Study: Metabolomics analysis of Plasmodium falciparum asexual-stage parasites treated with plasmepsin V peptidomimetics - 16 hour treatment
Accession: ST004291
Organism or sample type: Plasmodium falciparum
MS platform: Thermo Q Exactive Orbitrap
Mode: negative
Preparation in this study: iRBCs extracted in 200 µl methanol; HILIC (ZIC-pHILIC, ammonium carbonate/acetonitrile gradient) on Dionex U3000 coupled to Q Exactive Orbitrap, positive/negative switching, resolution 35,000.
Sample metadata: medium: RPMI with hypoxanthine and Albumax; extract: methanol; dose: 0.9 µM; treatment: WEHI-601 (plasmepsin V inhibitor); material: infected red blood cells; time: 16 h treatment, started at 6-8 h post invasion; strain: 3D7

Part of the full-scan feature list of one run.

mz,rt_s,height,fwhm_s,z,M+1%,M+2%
90.170,219,5.1e5,12,-,-,-
89.837,219,5.0e5,11,-,-,-
93.064,219,4.7e5,12,-,-,-
781.488,219,4.2e5,5,-,-,-
909.551,219,4.2e5,10,-,-,-
1009.749,219,3.6e5,12,-,-,-
788.547,220,1.3e7,12,1,43,12
760.516,220,4.6e6,12,1,52,-
861.552,220,2.5e6,11,1,50,-
671.467,220,1.9e6,14,1,53,-
392.761,220,1.7e6,10,2,48,-
758.501,220,1.1e6,11,1,46,-
394.773,220,5.5e5,7,-,-,-
90.285,220,5.4e5,11,-,-,-
1011.766,220,5.1e5,16,1,80,-
114.936,220,4.8e5,9,-,-,-
339.200,221,4.0e6,14,-,-,-
675.492,222,3.8e5,13,-,-,-
325.184,223,6.0e6,13,1,22,5
265.148,223,6.0e6,12,1,15,-
311.169,223,6.2e6,13,1,22,-
297.153,224,1.8e6,11,1,22,-
340.204,224,9.4e5,16,-,-,-
780.485,224,5.6e5,13,-,-,-
285.223,225,4.5e5,13,-,-,-
740.328,225,4.1e5,6,-,-,-
305.249,226,5.7e5,19,-,-,-
637.507,226,4.9e5,14,-,-,-
663.522,226,3.8e5,20,1,60,-
303.233,227,9.6e5,16,-,-,-
329.249,227,6.2e5,18,-,-,-
297.280,227,5.5e5,18,-,-,-
248.582,227,4.7e5,14,-,-,-
763.514,227,4.6e5,21,-,-,-
283.264,228,7.2e7,19,1,20,-
536.505,228,1.4e6,16,1,35,6
749.537,228,8.9e5,38,-,-,-
281.249,229,1.4e7,19,1,20,-
644.600,229,1.1e6,23,-,-,-
297.244,229,4.0e5,9,-,-,-
239.059,229,4.0e5,14,-,-,-
255.233,230,6.4e7,16,1,18,2
100.986,230,6.2e6,24,-,-,-
279.233,230,3.5e6,17,1,23,-
248.080,230,1.5e6,15,-,-,-
253.217,230,1.1e6,16,1,22,-
267.233,230,5.8e5,15,-,-,-
301.217,230,4.7e5,20,-,-,-
269.249,231,2.8e6,17,1,21,-
285.271,231,1.7e6,19,-,-,-
277.217,231,9.4e5,15,1,21,-
647.619,231,6.8e5,34,-,-,-
764.523,232,2.6e6,24,-,-,-
766.540,232,2.5e6,28,1,44,23
311.296,232,1.7e6,24,1,27,-
241.218,232,1.3e6,17,1,18,-
849.609,232,7.4e5,27,-,-,-
227.202,233,2.5e6,14,1,19,-
722.516,233,1.2e6,28,-,-,-
762.513,233,9.8e5,31,-,-,-
622.337,233,6.8e5,20,1,37,-
239.129,233,5.7e5,14,-,-,-
645.603,233,5.5e5,22,-,-,-
777.568,233,5.4e5,31,-,-,-
560.336,233,4.7e5,18,-,-,-
618.584,233,4.2e5,26,1,55,-
738.509,234,3.1e6,28,-,-,-
846.589,234,1.8e6,28,1,51,-
736.489,234,6.9e5,22,1,49,-
904.556,234,6.1e5,42,1,55,-
866.559,234,4.2e5,16,-,-,-
820.573,234,7.0e6,28,1,46,-
818.558,234,4.3e6,28,1,48,-
750.547,234,2.9e6,31,1,46,22
714.510,234,1.9e6,28,-,-,-
740.523,234,1.8e6,31,1,45,-
646.615,234,1.4e6,45,-,-,-
844.574,234,1.3e6,28,1,45,-
765.527,234,1.2e6,25,-,-,-
842.559,234,1.2e6,29,1,54,-
744.555,234,8.7e5,35,1,43,-
868.574,234,6.8e5,22,1,46,-
221.155,234,5.4e5,16,-,-,-
902.541,234,4.6e5,33,1,50,-
712.494,234,4.2e5,22,-,-,-
213.186,234,3.7e5,11,-,-,-
293.176,235,1.0e7,11,1,20,3
199.170,235,3.0e6,13,1,15,-
742.540,235,1.5e6,32,1,44,-
792.549,235,8.2e5,28,1,53,-
778.578,235,7.6e5,28,1,55,28
870.589,235,6.3e5,24,-,-,-
236.106,235,5.4e5,12,-,-,-
532.304,235,3.5e5,9,-,-,-
717.529,237,2.0e6,30,-,-,-
794.559,237,1.5e6,28,1,49,-
716.525,240,4.3e6,31,-,-,-
848.604,240,1.5e6,29,-,-,-
822.581,240,1.1e6,29,-,-,-
718.532,240,4.5e5,30,-,-,-
